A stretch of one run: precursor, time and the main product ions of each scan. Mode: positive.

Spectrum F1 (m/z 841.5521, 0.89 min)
87.0446;55
89.0605;126
93.8987;42
133.0868;82
150.1626;37
222.0096;39
233.1924;39
307.1893;124
309.2041;57
358.8262;41
559.4050;61
571.3243;91
577.4099;132
841.5446;999

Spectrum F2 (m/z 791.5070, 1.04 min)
358.1490;31
523.3380;35
541.3497;261
773.4988;127
791.5080;999

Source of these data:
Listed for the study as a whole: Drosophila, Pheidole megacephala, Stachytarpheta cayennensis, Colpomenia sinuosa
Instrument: Q Exactive
Run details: extract: methanol-water (7:3); latitude and longitude as deposited: 21.63 N, 158.05 W; method: C18 reverse phase, positive mode, Q Exactive
Study: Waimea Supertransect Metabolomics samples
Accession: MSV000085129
